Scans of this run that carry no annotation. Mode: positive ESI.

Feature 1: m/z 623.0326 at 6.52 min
m/z | 623.0334 | 558.0158 | 541.0079 | 540.0057 | 477.9884 | 475.9918 | 457.9825 | 455.9863 | 415.9716 | 413.9753 | 393.9697 | 351.9583 | 331.9525 | 289.9430
rel_int | 99 | 34 | 15 | 100 | 41 | 23 | 7 | 19 | 12 | 14 | 23 | 9 | 10 | 7

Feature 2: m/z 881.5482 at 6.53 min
m/z | 725.4200 | 711.4001 | 626.4208 | 612.4062 | 608.3741 | 513.3044 | 512.3065 | 498.2863 | 413.2412 | 381.2435 | 327.1974 | 300.1518 | 296.1922 | 184.0751
rel_int | 29 | 35 | 26 | 25 | 25 | 32 | 100 | 69 | 78 | 69 | 29 | 73 | 27 | 86

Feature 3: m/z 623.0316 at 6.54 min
m/z | 623.0317 | 558.0161 | 541.0092 | 540.0062 | 477.9889 | 475.9939 | 457.9849 | 455.9877 | 415.9714 | 413.9765 | 393.9703 | 351.9604 | 331.9542 | 289.9444
rel_int | 87 | 35 | 11 | 100 | 36 | 24 | 7 | 24 | 17 | 16 | 23 | 9 | 12 | 8

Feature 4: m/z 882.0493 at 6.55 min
m/z | 853.5623 | 711.4158 | 626.4329 | 622.3912 | 612.4062 | 513.3116 | 512.3062 | 509.3046 | 498.2905 | 413.2376 | 381.2533 | 300.1529 | 296.1990 | 184.0740
rel_int | 29 | 22 | 22 | 31 | 61 | 45 | 100 | 28 | 44 | 65 | 60 | 49 | 37 | 96

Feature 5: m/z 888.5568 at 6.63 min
m/z | 853.5538 | 740.4407 | 739.4340 | 627.4222 | 626.4265 | 608.3785 | 523.3193 | 513.3088 | 512.3072 | 414.2420 | 413.2385 | 381.2507 | 300.1546 | 296.1982
rel_int | 15 | 20 | 29 | 15 | 32 | 13 | 19 | 24 | 100 | 14 | 62 | 16 | 31 | 25

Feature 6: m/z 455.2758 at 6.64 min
m/z | 455.2775 | 453.5169 | 452.5154 | 437.3203 | 329.0380 | 267.1136 | 251.0593 | 247.0807 | 245.1384 | 245.0976 | 193.1177 | 176.9816 | 161.0143 | 107.0944
rel_int | 100 | 6 | 11 | 6 | 6 | 5 | 7 | 6 | 5 | 7 | 6 | 5 | 7 | 13

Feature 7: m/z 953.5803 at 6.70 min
m/z | 852.5009 | 851.4988 | 771.4944 | 770.4890 | 769.4823 | 739.4111 | 738.4175 | 654.3592 | 653.3638 | 652.3705 | 441.2561 | 440.2498 | 355.1967 | 282.1800
rel_int | 9 | 18 | 11 | 47 | 100 | 14 | 43 | 12 | 40 | 15 | 11 | 59 | 32 | 14

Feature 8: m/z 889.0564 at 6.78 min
m/z | 739.4325 | 725.4180 | 626.4299 | 622.3882 | 613.4062 | 612.4108 | 513.3105 | 512.3097 | 509.3094 | 498.2923 | 426.2761 | 413.2396 | 381.2507 | 300.1574
rel_int | 50 | 26 | 38 | 35 | 24 | 69 | 37 | 100 | 28 | 64 | 30 | 69 | 52 | 49

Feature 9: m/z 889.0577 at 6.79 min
m/z | 853.5488 | 740.4355 | 739.4342 | 622.3918 | 613.4099 | 612.4080 | 513.3071 | 512.3076 | 509.3102 | 498.2892 | 426.2705 | 413.2397 | 381.2449 | 300.1544
rel_int | 19 | 16 | 49 | 20 | 25 | 48 | 26 | 100 | 15 | 17 | 16 | 48 | 25 | 35

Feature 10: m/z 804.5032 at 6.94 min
m/z | 596.4775 | 595.4953 | 489.3465 | 367.2167 | 335.2589 | 334.1385 | 302.2490 | 278.1078 | 243.2130 | 229.1436 | 220.1727 | 184.0744 | 161.1381 | 149.0952
rel_int | 9 | 10 | 10 | 9 | 16 | 14 | 11 | 15 | 20 | 9 | 25 | 100 | 10 | 11

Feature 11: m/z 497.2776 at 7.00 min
m/z | 497.2776 | 494.5644 | 455.8384 | 443.2240 | 442.2228 | 441.2148 | 441.1609 | 385.1512 | 308.1141 | 235.0434 | 191.1532 | 185.0800 | 184.0764 | 161.1003
rel_int | 100 | 5 | 4 | 5 | 15 | 41 | 4 | 6 | 6 | 5 | 4 | 4 | 16 | 4

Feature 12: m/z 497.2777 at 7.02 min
m/z | 497.2821 | 495.5602 | 494.5698 | 443.2303 | 442.2217 | 441.2145 | 385.1514 | 309.1221 | 270.1105 | 254.2834 | 251.1817 | 184.0769 | 129.1053 | 120.0839
rel_int | 100 | 5 | 3 | 3 | 21 | 32 | 7 | 6 | 3 | 3 | 4 | 16 | 3 | 4

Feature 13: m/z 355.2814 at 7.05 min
m/z | 355.2819 | 338.3756 | 336.3610 | 313.3200 | 294.1306 | 257.0406 | 219.0935 | 205.0891 | 173.0787 | 163.1184 | 141.0529 | 117.0792 | 107.0926 | 97.0535
rel_int | 100 | 4 | 4 | 2 | 2 | 2 | 2 | 2 | 4 | 3 | 2 | 3 | 2 | 3

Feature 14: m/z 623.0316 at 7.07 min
m/z | 623.0317 | 558.0159 | 541.0105 | 540.0057 | 477.9877 | 475.9937 | 457.9841 | 455.9859 | 415.9713 | 413.9756 | 393.9701 | 351.9607 | 331.9532 | 289.9455
rel_int | 100 | 32 | 12 | 94 | 37 | 22 | 5 | 18 | 14 | 11 | 22 | 7 | 10 | 6

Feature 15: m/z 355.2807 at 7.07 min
m/z | 355.2800 | 353.3714 | 353.1889 | 338.3735 | 336.3671 | 312.2953 | 311.2854 | 261.1590 | 148.0883 | 132.0857 | 126.1398 | 125.0042 | 118.0877 | 118.0743
rel_int | 100 | 6 | 4 | 6 | 16 | 4 | 4 | 5 | 4 | 5 | 4 | 5 | 5 | 5

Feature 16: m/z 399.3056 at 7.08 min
m/z | 399.3063 | 352.3591 | 246.1348 | 232.0831 | 221.9869 | 217.1022 | 204.1089 | 175.1632 | 160.1121 | 151.9845 | 133.9730 | 125.0070 | 111.0826 | 109.1041
rel_int | 100 | 13 | 4 | 4 | 4 | 5 | 4 | 5 | 4 | 4 | 6 | 4 | 4 | 4

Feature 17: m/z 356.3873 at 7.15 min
m/z | 356.3853 | 354.4112 | 340.3803 | 339.3804 | 338.3775 | 298.3346 | 297.3342 | 296.3301 | 283.3207 | 282.3190 | 184.0764 | 100.1176 | 99.0529 | 98.1108
rel_int | 17 | 13 | 3 | 21 | 100 | 1 | 4 | 21 | 1 | 3 | 1 | 8 | 1 | 1

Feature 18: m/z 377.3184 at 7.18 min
m/z | 377.3201 | 251.1796 | 237.1661 | 197.1333 | 185.1360 | 173.1338 | 171.1198 | 160.1227 | 159.1199 | 158.1072 | 157.1038 | 149.1367 | 142.0802 | 121.1036
rel_int | 55 | 6 | 6 | 11 | 6 | 5 | 11 | 5 | 57 | 13 | 100 | 14 | 8 | 6

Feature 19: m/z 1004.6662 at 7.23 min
m/z | 1004.6656 | 944.6468 | 783.5670 | 760.5140 | 759.5175 | 758.5105 | 527.3472 | 525.3506 | 461.3087 | 355.1832 | 298.3477 | 226.9576 | 184.0753 | 169.1248
rel_int | 100 | 2 | 1 | 2 | 3 | 6 | 1 | 1 | 2 | 1 | 1 | 1 | 1 | 1

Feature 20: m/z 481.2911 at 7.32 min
m/z | 481.2908 | 423.2800 | 396.2615 | 373.2360 | 357.2277 | 356.3940 | 356.2259 | 355.2230 | 284.3275 | 240.2003 | 240.1556 | 149.0669 | 135.0871 | 123.1249
rel_int | 100 | 1 | 2 | 2 | 1 | 1 | 17 | 66 | 1 | 1 | 1 | 2 | 2 | 1

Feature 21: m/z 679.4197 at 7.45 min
m/z | 679.4191 | 677.4003 | 359.1144 | 358.1980 | 324.1935 | 281.1416 | 267.1247 | 237.1855 | 219.1681 | 186.0789 | 185.0780 | 184.0755 | 131.0894 | 125.0056
rel_int | 100 | 1 | 2 | 2 | 2 | 1 | 2 | 1 | 1 | 1 | 6 | 96 | 1 | 2

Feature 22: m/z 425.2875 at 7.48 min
m/z | 425.2886 | 353.2863 | 311.2913 | 273.0633 | 239.1407 | 229.1233 | 209.0770 | 202.1117 | 189.0894 | 147.1198 | 145.0549 | 133.0625 | 123.1198 | 121.1067
rel_int | 100 | 9 | 10 | 8 | 11 | 14 | 9 | 10 | 12 | 9 | 8 | 9 | 8 | 9

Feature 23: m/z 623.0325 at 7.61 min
m/z | 623.0325 | 558.0173 | 541.0103 | 540.0070 | 477.9902 | 475.9933 | 457.9840 | 455.9872 | 415.9718 | 413.9769 | 393.9701 | 351.9612 | 331.9538 | 289.9429
rel_int | 99 | 31 | 11 | 100 | 44 | 24 | 7 | 23 | 15 | 16 | 20 | 8 | 12 | 7

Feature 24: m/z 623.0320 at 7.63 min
m/z | 623.0330 | 558.0181 | 541.0095 | 540.0063 | 477.9892 | 475.9924 | 457.9838 | 455.9873 | 415.9721 | 413.9783 | 393.9713 | 351.9596 | 331.9543 | 289.9441
rel_int | 95 | 35 | 10 | 100 | 41 | 27 | 6 | 22 | 16 | 15 | 27 | 9 | 13 | 8

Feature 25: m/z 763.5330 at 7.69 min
m/z | 763.5340 | 761.6073 | 761.5272 | 760.6148 | 746.5269 | 745.5239 | 499.3855 | 498.3798 | 481.2778 | 474.3754 | 463.2593 | 236.1457 | 185.0782 | 184.0754
rel_int | 61 | 3 | 5 | 4 | 9 | 20 | 5 | 9 | 3 | 4 | 4 | 6 | 16 | 100

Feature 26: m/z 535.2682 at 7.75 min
m/z | 535.2687 | 533.4200 | 509.2686 | 508.2780 | 507.2733 | 506.2248 | 463.2804 | 448.2179 | 447.2123 | 435.2550 | 434.2393 | 285.3327 | 285.0070 | 284.3334
rel_int | 100 | 3 | 2 | 5 | 18 | 5 | 2 | 4 | 10 | 13 | 4 | 2 | 2 | 11

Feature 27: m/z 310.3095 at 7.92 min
m/z | 310.3092 | 308.2947 | 280.1922 | 270.2832 | 226.2153 | 220.8815 | 178.1672 | 153.1079 | 137.1276 | 125.1336 | 123.0483 | 121.1033 | 113.0837 | 107.0944
rel_int | 100 | 49 | 41 | 45 | 60 | 42 | 44 | 43 | 40 | 76 | 45 | 66 | 54 | 54

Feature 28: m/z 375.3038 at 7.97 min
m/z | 375.3021 | 251.1804 | 250.1711 | 249.1652 | 235.1478 | 234.1377 | 223.1487 | 222.1385 | 211.1506 | 209.1334 | 197.1335 | 196.1237 | 195.1179 | 157.1028
rel_int | 61 | 33 | 100 | 87 | 65 | 17 | 39 | 23 | 30 | 38 | 19 | 19 | 34 | 37

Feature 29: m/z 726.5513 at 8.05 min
m/z | 528.4771 | 339.2920 | 293.2688 | 292.2702 | 290.2487 | 276.2405 | 275.2420 | 274.2540 | 257.2276 | 245.2274 | 193.1996 | 184.0744 | 164.0111 | 145.1060
rel_int | 15 | 20 | 15 | 21 | 22 | 22 | 53 | 100 | 59 | 39 | 15 | 62 | 16 | 27

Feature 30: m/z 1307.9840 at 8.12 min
m/z | 881.6591 | 880.6542 | 879.6520 | 471.3332 | 470.3308 | 469.3286 | 453.3240 | 452.3214 | 451.3174
rel_int | 1 | 5 | 8 | 1 | 7 | 23 | 5 | 32 | 100

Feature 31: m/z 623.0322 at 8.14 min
m/z | 623.0318 | 558.0168 | 541.0107 | 540.0057 | 477.9887 | 475.9942 | 457.9802 | 455.9863 | 415.9718 | 413.9758 | 393.9691 | 351.9611 | 331.9536 | 289.9435
rel_int | 93 | 32 | 12 | 100 | 35 | 20 | 6 | 18 | 15 | 12 | 20 | 8 | 10 | 6

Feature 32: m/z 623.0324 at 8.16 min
m/z | 623.0322 | 558.0166 | 541.0068 | 540.0055 | 477.9888 | 475.9934 | 457.9828 | 455.9868 | 415.9709 | 413.9775 | 393.9707 | 351.9590 | 331.9559 | 289.9426
rel_int | 100 | 31 | 14 | 94 | 41 | 21 | 8 | 18 | 12 | 13 | 21 | 8 | 9 | 6

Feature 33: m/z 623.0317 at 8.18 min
m/z | 623.0316 | 558.0153 | 541.0085 | 540.0051 | 477.9897 | 475.9922 | 457.9785 | 455.9869 | 415.9701 | 413.9765 | 393.9695 | 351.9590 | 331.9538 | 289.9446
rel_int | 100 | 34 | 13 | 99 | 39 | 22 | 7 | 21 | 16 | 14 | 23 | 9 | 12 | 7

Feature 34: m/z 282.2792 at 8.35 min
m/z | 282.2779 | 280.2637 | 266.2940 | 266.2672 | 240.2597 | 240.1114 | 199.1201 | 191.0886 | 187.0610 | 180.1784 | 152.1466 | 137.1022 | 124.1166 | 109.0731
rel_int | 100 | 40 | 32 | 28 | 35 | 30 | 24 | 32 | 24 | 26 | 28 | 23 | 24 | 26

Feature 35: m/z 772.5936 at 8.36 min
m/z | 592.5280 | 575.5218 | 574.5184 | 310.2728 | 301.2925 | 300.2892 | 292.2627 | 280.2632 | 276.2399 | 275.2378 | 274.2531 | 257.2263 | 247.2419 | 184.0752
rel_int | 11 | 8 | 19 | 10 | 11 | 56 | 34 | 10 | 7 | 38 | 25 | 19 | 9 | 100

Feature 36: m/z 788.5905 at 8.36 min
m/z | 608.5258 | 464.3734 | 308.2580 | 300.2894 | 292.2607 | 290.2476 | 275.2389 | 274.2520 | 273.2213 | 257.2266 | 185.0779 | 184.0750 | 138.0946 | 126.0947
rel_int | 4 | 3 | 6 | 15 | 4 | 8 | 6 | 5 | 5 | 6 | 6 | 100 | 12 | 4

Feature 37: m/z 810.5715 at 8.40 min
m/z | 810.5685 | 474.3564 | 432.3448 | 418.3296 | 415.2740 | 414.2691 | 413.2659 | 348.2841 | 313.1314 | 312.1168 | 207.9951 | 203.0551 | 201.0386 | 184.0743
rel_int | 33 | 20 | 22 | 23 | 22 | 21 | 17 | 32 | 18 | 17 | 13 | 25 | 38 | 100

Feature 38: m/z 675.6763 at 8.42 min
m/z | 339.3425 | 338.3413 | 321.3197 | 304.3094 | 303.3033 | 254.2513 | 212.2004 | 184.0747 | 170.1552 | 163.1499 | 156.1409 | 149.1360 | 135.1214 | 111.1225
rel_int | 18 | 100 | 29 | 10 | 32 | 9 | 9 | 44 | 10 | 13 | 11 | 10 | 15 | 10

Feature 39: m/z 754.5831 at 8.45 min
m/z | 575.5176 | 574.5163 | 556.5032 | 300.2884 | 292.2641 | 276.2392 | 275.2373 | 274.2531 | 258.2289 | 257.2269 | 245.2267 | 184.0742 | 159.1189 | 145.1037
rel_int | 15 | 27 | 22 | 17 | 37 | 14 | 77 | 100 | 15 | 59 | 38 | 73 | 22 | 25

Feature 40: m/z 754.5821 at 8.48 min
m/z | 576.5059 | 575.5168 | 556.5068 | 352.1484 | 292.2644 | 275.2362 | 274.2523 | 258.2292 | 257.2268 | 245.2265 | 231.2120 | 184.0749 | 145.1045 | 109.1050
rel_int | 16 | 14 | 11 | 9 | 15 | 50 | 58 | 10 | 39 | 22 | 11 | 100 | 9 | 9

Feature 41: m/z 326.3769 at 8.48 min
m/z | 326.3763 | 324.3820 | 324.3239 | 288.1284 | 285.2956 | 284.2956 | 268.2884 | 183.2152 | 150.1356 | 143.1702 | 127.1563 | 125.0658 | 121.0689 | 111.1196
rel_int | 100 | 3 | 10 | 3 | 8 | 37 | 3 | 3 | 3 | 3 | 4 | 3 | 3 | 3

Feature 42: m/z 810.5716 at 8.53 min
m/z | 810.5795 | 667.4282 | 666.4203 | 407.2428 | 389.2311 | 371.2274 | 362.2369 | 361.2355 | 343.2253 | 325.2141 | 279.1644 | 208.0003 | 184.0737 | 146.9852
rel_int | 13 | 21 | 63 | 23 | 20 | 15 | 19 | 100 | 22 | 12 | 15 | 10 | 64 | 10

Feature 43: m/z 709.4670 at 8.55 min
m/z | 559.4495 | 362.2408 | 361.2372 | 303.2311 | 285.2247 | 258.2290 | 257.2267 | 201.1689 | 193.1242 | 161.1346 | 149.1349 | 147.1198 | 135.1196 | 123.1217
rel_int | 11 | 8 | 21 | 39 | 7 | 14 | 100 | 7 | 11 | 12 | 20 | 9 | 8 | 8

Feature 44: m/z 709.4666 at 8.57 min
m/z | 559.4493 | 361.2367 | 304.2334 | 303.2333 | 285.2164 | 258.2285 | 257.2270 | 201.1677 | 193.1232 | 161.1368 | 149.1347 | 135.1194 | 121.1060 | 109.1059
rel_int | 13 | 16 | 8 | 47 | 13 | 17 | 100 | 9 | 14 | 8 | 18 | 12 | 12 | 9

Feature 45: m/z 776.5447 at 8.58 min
m/z | 602.5229 | 601.5184 | 576.5355 | 493.3914 | 352.1500 | 339.2893 | 300.2889 | 294.2807 | 277.2532 | 276.2683 | 265.2509 | 259.2441 | 184.0751 | 180.1403
rel_int | 29 | 68 | 12 | 15 | 10 | 18 | 14 | 21 | 15 | 15 | 9 | 13 | 100 | 16

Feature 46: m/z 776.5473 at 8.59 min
m/z | 603.5251 | 602.5237 | 601.5208 | 494.3944 | 493.3879 | 352.1566 | 339.2887 | 308.2906 | 265.2519 | 263.2405 | 245.2278 | 184.0746 | 180.1388 | 95.0922
rel_int | 8 | 36 | 89 | 11 | 22 | 9 | 19 | 8 | 9 | 9 | 8 | 100 | 11 | 8

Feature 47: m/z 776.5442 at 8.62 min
m/z | 618.5178 | 603.5225 | 602.5221 | 601.5204 | 493.3913 | 352.1561 | 339.2892 | 292.2651 | 265.2558 | 263.2343 | 185.0804 | 184.0758 | 180.1393 | 109.1060
rel_int | 7 | 8 | 28 | 62 | 14 | 10 | 17 | 9 | 11 | 7 | 9 | 100 | 14 | 8

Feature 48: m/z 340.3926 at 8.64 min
m/z | 340.3924 | 338.3386 | 303.1551 | 298.3125 | 284.2973 | 221.0817 | 215.1522 | 183.0677 | 128.1098 | 122.1063 | 112.0860 | 107.0908 | 105.0417 | 100.0852
rel_int | 100 | 10 | 1 | 1 | 1 | 1 | 1 | 1 | 1 | 1 | 1 | 1 | 1 | 3

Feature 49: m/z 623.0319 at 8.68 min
m/z | 623.0328 | 558.0151 | 541.0056 | 540.0052 | 477.9878 | 475.9929 | 457.9818 | 455.9868 | 415.9726 | 413.9758 | 393.9689 | 351.9583 | 331.9531 | 289.9436
rel_int | 100 | 33 | 11 | 95 | 38 | 18 | 6 | 18 | 13 | 14 | 24 | 9 | 11 | 8

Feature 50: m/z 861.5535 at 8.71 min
m/z | 731.3978 | 675.3485 | 619.2932 | 581.2344 | 563.2266 | 529.3051 | 528.3011 | 527.2993 | 472.2415 | 471.2367 | 416.1773 | 415.1736 | 219.1747 | 163.1146
rel_int | 8 | 9 | 10 | 7 | 15 | 6 | 23 | 64 | 22 | 81 | 24 | 100 | 9 | 13

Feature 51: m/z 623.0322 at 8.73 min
m/z | 623.0317 | 558.0150 | 541.0062 | 540.0048 | 477.9875 | 475.9929 | 455.9857 | 415.9712 | 413.9751 | 393.9688 | 353.9557 | 351.9588 | 331.9535 | 287.9465
rel_int | 96 | 34 | 11 | 100 | 39 | 22 | 19 | 15 | 17 | 24 | 6 | 10 | 10 | 6

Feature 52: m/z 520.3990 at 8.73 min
m/z | 520.3975 | 408.2775 | 297.1528 | 296.1483 | 278.1397 | 251.1446 | 250.1457 | 232.1339 | 209.1190 | 191.1074 | 190.1226 | 181.1220 | 163.1160 | 149.0992
rel_int | 11 | 5 | 4 | 20 | 15 | 11 | 100 | 16 | 7 | 26 | 13 | 3 | 7 | 9

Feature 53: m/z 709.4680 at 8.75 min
m/z | 663.4589 | 559.4507 | 362.2400 | 361.2351 | 343.2281 | 304.2357 | 303.2308 | 269.2248 | 258.2270 | 257.2263 | 193.1232 | 175.1514 | 149.1373 | 135.1208
rel_int | 16 | 25 | 23 | 64 | 16 | 23 | 100 | 20 | 22 | 79 | 17 | 18 | 29 | 15

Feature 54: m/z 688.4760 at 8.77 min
m/z | 688.4778 | 686.4550 | 629.4535 | 628.4548 | 576.3425 | 516.3256 | 308.1516 | 290.1384 | 280.1528 | 251.0890 | 244.1344 | 234.1510 | 216.1454 | 208.2050
rel_int | 100 | 13 | 12 | 37 | 9 | 14 | 24 | 7 | 8 | 7 | 12 | 9 | 6 | 12

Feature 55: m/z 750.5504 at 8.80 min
m/z | 750.5497 | 415.2841 | 283.2475 | 271.2414 | 265.2593 | 247.2413 | 205.1981 | 189.1714 | 187.1499 | 184.0735 | 175.1546 | 173.1357 | 135.1249 | 131.0914
rel_int | 100 | 19 | 16 | 20 | 17 | 29 | 17 | 13 | 15 | 15 | 14 | 17 | 15 | 14

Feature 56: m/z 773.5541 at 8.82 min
m/z | 773.5516 | 601.5219 | 573.4914 | 495.4088 | 491.3066 | 351.2451 | 341.3034 | 334.1649 | 261.2228 | 185.0765 | 184.0751 | 180.1402 | 135.1246 | 95.0932
rel_int | 77 | 15 | 5 | 10 | 4 | 5 | 4 | 4 | 5 | 8 | 100 | 6 | 5 | 6

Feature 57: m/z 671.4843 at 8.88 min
m/z | 671.4802 | 584.3964 | 583.3972 | 542.3916 | 501.3516 | 431.2763 | 418.2717 | 391.2455 | 359.2576 | 335.2232 | 303.1561 | 247.1264 | 209.1162 | 184.0738
rel_int | 14 | 24 | 53 | 21 | 10 | 23 | 9 | 11 | 14 | 11 | 12 | 13 | 9 | 100

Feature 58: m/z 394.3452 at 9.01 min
m/z | 394.3448 | 380.4229 | 302.0554 | 284.3282 | 269.1897 | 268.1858 | 253.1536 | 225.1562 | 200.2411 | 199.1540 | 149.1351 | 135.1211 | 134.0997 | 125.0005
rel_int | 100 | 4 | 4 | 12 | 7 | 14 | 6 | 6 | 5 | 5 | 4 | 6 | 12 | 4

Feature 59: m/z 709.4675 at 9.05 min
m/z | 663.4601 | 362.2386 | 361.2359 | 343.2279 | 304.2368 | 303.2317 | 279.1571 | 258.2304 | 257.2260 | 201.1626 | 149.1351 | 135.1197 | 123.1216 | 121.1060
rel_int | 22 | 16 | 45 | 18 | 21 | 95 | 14 | 19 | 100 | 14 | 28 | 16 | 29 | 16

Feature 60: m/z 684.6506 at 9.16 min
m/z | 668.6411 | 667.6412 | 666.6360 | 648.6232 | 384.3814 | 318.2989 | 301.2931 | 300.2885 | 283.2830 | 282.2786 | 270.2761 | 265.2563 | 264.2685 | 252.2675
rel_int | 5 | 16 | 36 | 11 | 6 | 6 | 9 | 43 | 19 | 100 | 5 | 20 | 50 | 12

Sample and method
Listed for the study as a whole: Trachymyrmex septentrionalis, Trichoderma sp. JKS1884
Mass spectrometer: maXis
Sample: treatment: Trichoderma sp. JKS1884; time: day 4; material: fungus garden; extract: dichloromethane:methanol 2:1
Dataset: Trachymyrmex septentrionalis fungus garden - time-course colonization with JKS1884
